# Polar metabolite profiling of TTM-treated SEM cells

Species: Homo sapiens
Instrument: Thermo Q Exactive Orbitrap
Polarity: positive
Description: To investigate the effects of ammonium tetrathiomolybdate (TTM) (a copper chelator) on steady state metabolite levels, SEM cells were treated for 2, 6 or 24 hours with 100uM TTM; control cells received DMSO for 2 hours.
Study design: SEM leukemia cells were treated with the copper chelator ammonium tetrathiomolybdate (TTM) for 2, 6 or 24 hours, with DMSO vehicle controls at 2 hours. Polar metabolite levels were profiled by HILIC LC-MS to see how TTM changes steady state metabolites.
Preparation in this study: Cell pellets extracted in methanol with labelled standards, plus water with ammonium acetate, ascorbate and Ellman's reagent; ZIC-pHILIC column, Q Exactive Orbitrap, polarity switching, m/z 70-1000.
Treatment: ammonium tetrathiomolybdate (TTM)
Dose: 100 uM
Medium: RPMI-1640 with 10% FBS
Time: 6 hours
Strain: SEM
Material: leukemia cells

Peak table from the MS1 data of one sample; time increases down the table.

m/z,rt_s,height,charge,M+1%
70.316,1115,1.1e5,-,-
740.786,1117,4.6e5,-,-
895.786,1117,3.2e5,-,-
106.972,1117,3.1e5,-,-
169.980,1117,2.7e5,-,-
761.797,1117,2.5e5,-,-
70.315,1117,9.9e4,-,-
128.962,1118,6.1e5,-,-
466.857,1118,3.1e5,-,-
793.768,1118,3.0e5,-,-
248.931,1118,3.0e5,-,-
249.965,1118,1.9e5,-,-
102.974,1118,1.9e5,-,-
316.907,1118,1.4e5,-,-
116.071,1118,1.2e5,-,-
274.923,1119,6.1e5,-,-
128.963,1119,4.7e5,-,-
674.839,1119,4.0e5,-,-
842.804,1119,2.6e5,-,-
846.748,1119,1.8e5,-,-
445.979,1119,1.1e5,-,-
312.908,1119,9.8e4,-,-
215.126,1120,3.1e5,-,-
128.966,1120,3.0e5,-,-
112.112,1120,2.4e5,-,-
413.267,1120,2.2e5,-,-
234.908,1121,5.1e5,-,-
484.896,1121,1.9e5,-,-
276.196,1121,1.5e5,-,-
100.076,1121,1.3e5,-,-
199.181,1121,1.2e5,-,-
256.059,1121,1.2e5,-,-
101.060,1121,1.0e5,-,-
274.891,1122,1.8e5,-,-
273.168,1124,6.1e5,-,-
128.940,1124,2.4e5,-,-
128.968,1124,2.3e5,-,-
178.123,1124,1.4e5,-,-
280.137,1124,1.2e5,-,-
229.141,1124,1.1e5,-,-
